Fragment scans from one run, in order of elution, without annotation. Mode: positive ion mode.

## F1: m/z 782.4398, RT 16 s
mz_values = [80.949,138.907,196.864,198.863,254.824,256.821,258.817,312.782,314.780,316.775,370.741,372.738,374.736,376.734,428.698,430.696,432.693,434.689,488.654,490.653,546.614,548.610,550.608,606.567,608.564,664.526,780.443,782.437];
intensity_values = [13.1,9.6,26.6,32.4,63.9,100.0,51.6,23.2,40.4,27.1,17.4,47.9,39.2,11.5,19.8,57.7,61.9,22.8,26.4,39.6,20.1,27.1,18.7,17.7,12.5,8.8,13.5,15.2];

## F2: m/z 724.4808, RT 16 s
mz_values = [80.947,138.908,140.903,196.865,198.862,200.860,254.823,256.820,258.818,260.815,312.781,314.779,316.776,318.778,370.737,372.739,374.735,376.733,428.703,430.696,432.695,434.694,488.659,490.651,492.652,548.606,550.608,668.531];
intensity_values = [9.0,11.5,6.0,23.1,29.0,6.8,58.5,100.0,45.1,9.9,8.8,18.6,12.5,3.4,13.6,24.9,20.1,3.1,5.4,22.3,16.6,9.1,11.7,12.2,8.1,7.0,4.3,3.7];

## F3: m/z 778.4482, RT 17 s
mz_values = [80.948,138.904,196.865,198.862,254.823,256.820,258.817,312.783,314.779,316.776,370.740,372.739,374.736,428.698,430.698,432.693,434.690,486.657,488.655,490.652,544.616,546.617,548.608,550.607,604.572,606.567,662.527,664.525];
intensity_values = [15.6,10.2,40.5,25.2,100.0,93.2,24.8,25.5,36.3,15.8,30.3,44.8,24.6,37.9,69.9,44.4,9.5,14.6,29.6,32.2,11.4,26.2,25.0,8.1,10.9,10.7,9.3,11.9];

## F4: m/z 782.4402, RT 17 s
mz_values = [80.948,138.907,196.864,198.862,254.824,256.820,258.818,312.781,314.779,316.777,370.740,372.738,374.736,376.734,428.698,430.697,432.693,434.691,488.655,490.653,546.611,548.611,550.607,552.606,606.567,664.522,780.444,782.440];
intensity_values = [12.2,8.5,25.0,28.1,63.3,100.0,42.6,14.2,35.9,22.9,18.8,41.3,40.8,10.8,18.0,57.2,51.5,21.1,25.6,38.6,14.4,27.7,18.0,8.8,13.2,8.4,12.3,12.9];

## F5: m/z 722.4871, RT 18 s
mz_values = [80.949,82.946,138.906,140.904,196.864,198.862,200.858,254.823,256.821,258.818,260.814,312.782,314.781,316.777,370.740,372.740,374.736,376.736,428.699,430.697,432.694,434.695,486.653,488.655,490.654,546.616,548.610,550.598];
intensity_values = [13.2,7.7,18.9,6.4,32.3,30.8,9.1,86.4,100.0,40.0,4.8,12.4,22.7,7.0,15.7,38.4,23.8,6.0,8.9,22.9,14.1,6.1,4.1,12.2,10.6,6.8,5.9,3.8];

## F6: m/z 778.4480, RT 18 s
mz_values = [80.948,138.906,196.865,198.862,254.824,256.820,258.817,312.781,314.780,316.776,370.741,372.739,374.733,428.698,430.696,432.693,434.692,486.661,488.655,490.651,544.616,546.614,548.613,550.606,604.571,606.569,664.532,778.445];
intensity_values = [16.1,16.1,34.7,26.9,100.0,89.6,26.1,29.7,37.5,14.0,31.9,48.5,26.1,42.7,74.8,46.3,9.6,20.5,36.5,34.5,13.8,21.0,23.4,9.9,11.1,11.4,8.2,8.2];

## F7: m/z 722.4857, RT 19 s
mz_values = [80.949,82.945,138.904,140.904,196.865,198.862,200.860,254.824,256.821,258.817,312.784,314.779,316.776,318.772,370.741,372.738,374.736,376.729,428.698,430.698,432.694,434.689,488.656,490.653,546.618,548.608,606.581,664.529];
intensity_values = [21.4,9.8,19.8,8.0,35.9,29.8,9.1,92.9,100.0,27.0,13.4,20.6,10.5,4.6,12.5,31.9,20.0,8.3,10.0,23.2,19.4,6.0,12.9,10.0,6.8,8.7,4.2,9.0];

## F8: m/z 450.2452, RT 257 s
mz_values = [89.061,133.085,144.078,177.109,321.119,447.237,447.737,448.233,450.244];
intensity_values = [7.1,9.3,8.5,4.2,3.8,17.6,20.0,7.9,100.0];

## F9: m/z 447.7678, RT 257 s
mz_values = [89.061,133.088,144.076,177.114,277.099];
intensity_values = [100.0,84.2,40.6,46.0,30.9];

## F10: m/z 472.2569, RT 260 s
mz_values = [89.060,133.087,144.075,177.114,469.249,469.745,470.243,472.258];
intensity_values = [6.5,6.5,3.4,9.4,12.8,9.3,5.1,100.0];

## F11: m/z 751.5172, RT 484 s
mz_values = [751.437,751.517];
intensity_values = [4.8,100.0];

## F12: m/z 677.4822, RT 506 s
mz_values = [677.367,677.483];
intensity_values = [4.1,100.0];

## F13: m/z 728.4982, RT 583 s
mz_values = [184.073,307.302,339.289,340.299,392.296,728.497];
intensity_values = [12.7,5.3,56.8,8.9,4.5,100.0];

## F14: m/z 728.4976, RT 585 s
mz_values = [184.074,265.256,337.102,339.292,340.295,392.297,589.562,728.495];
intensity_values = [10.9,6.3,8.7,56.8,12.0,8.5,5.0,100.0];

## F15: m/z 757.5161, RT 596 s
mz_values = [184.073,185.078,505.346,755.460,757.518];
intensity_values = [100.0,3.8,2.6,2.9,94.5];

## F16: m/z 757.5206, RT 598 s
mz_values = [184.074,185.078,757.517];
intensity_values = [100.0,4.0,62.1];

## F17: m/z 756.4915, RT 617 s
mz_values = [184.074,256.825,756.491];
intensity_values = [100.0,4.4,82.9];

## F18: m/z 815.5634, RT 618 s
mz_values = [117.090,175.133,184.074,185.077,208.000,284.814,337.106,447.298,505.334,563.369,631.564,679.459,737.501,812.619,813.623,815.560];
intensity_values = [2.6,2.9,53.8,3.8,5.8,2.0,2.6,3.7,2.0,2.9,2.5,2.0,2.2,4.6,2.9,100.0];

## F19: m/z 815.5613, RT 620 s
mz_values = [157.101,184.074,185.073,206.140,207.999,389.257,447.291,505.342,563.373,621.409,679.462,680.475,812.625,813.615,815.561];
intensity_values = [1.8,39.7,2.2,2.0,9.2,2.3,2.7,2.1,2.6,4.0,1.9,1.7,3.6,2.4,100.0];

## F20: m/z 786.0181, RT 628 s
mz_values = [184.074,185.077,605.548,606.553,762.506,786.016];
intensity_values = [100.0,5.1,11.5,3.6,3.8,52.1];

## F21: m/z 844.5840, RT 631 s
mz_values = [117.092,157.123,175.133,184.070,233.175,563.388,621.437,738.507,842.568,844.580];
intensity_values = [2.5,2.5,2.9,1.9,2.0,2.2,2.0,2.1,2.3,100.0];

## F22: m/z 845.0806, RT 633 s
mz_values = [117.089,157.103,215.150,447.290,506.341,621.418,842.591,843.479,843.568,845.082];
intensity_values = [1.9,2.0,2.5,2.7,2.2,1.9,2.0,2.1,11.7,100.0];

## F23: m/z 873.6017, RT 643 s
mz_values = [175.136,186.123,215.143,389.249,505.333,679.463,680.451,873.601];
intensity_values = [3.2,3.2,2.4,4.0,3.3,2.9,2.6,100.0];

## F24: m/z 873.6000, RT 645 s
mz_values = [117.091,157.104,157.123,190.903,215.146,233.172,389.244,447.300,487.327,505.332,621.420,737.500,795.556,873.602];
intensity_values = [4.2,3.3,2.0,1.8,2.2,2.0,3.3,3.9,1.9,4.4,4.4,2.8,2.0,100.0];

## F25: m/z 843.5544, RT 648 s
mz_values = [591.374,840.974,843.554];
intensity_values = [5.5,3.8,100.0];

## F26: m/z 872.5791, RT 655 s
mz_values = [87.043,649.408,707.467,849.568,869.836,870.091,870.596,872.579];
intensity_values = [5.1,2.9,3.2,3.3,3.9,7.3,4.1,100.0];

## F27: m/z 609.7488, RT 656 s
mz_values = [447.291,467.303,607.529,609.748];
intensity_values = [4.6,3.8,6.2,100.0];

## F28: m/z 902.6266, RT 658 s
mz_values = [117.092,215.143,291.223,505.330,563.371,679.462,737.512,795.542,872.608,902.623];
intensity_values = [5.5,3.5,2.7,4.0,2.7,5.1,3.1,3.1,3.3,100.0];

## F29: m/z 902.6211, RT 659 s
mz_values = [186.128,215.150,505.329,621.424,679.459,737.504,902.623];
intensity_values = [3.3,3.2,3.0,2.2,2.3,4.0,100.0];

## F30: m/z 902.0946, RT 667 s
mz_values = [200.121,258.160,417.248,475.289,533.333,591.375,649.413,878.602,881.587,902.099];
intensity_values = [3.1,3.0,3.6,3.8,5.1,3.9,5.3,2.6,2.9,100.0];

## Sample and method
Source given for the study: food metagenome
MS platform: maXis
Preparation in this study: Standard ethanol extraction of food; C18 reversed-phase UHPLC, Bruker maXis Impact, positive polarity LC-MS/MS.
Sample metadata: extract: ethanol; method: C18 RP-UHPLC, maXis Impact, positive LC-MS/MS
Data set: GFOP - Food - Plate13 complex
Accession: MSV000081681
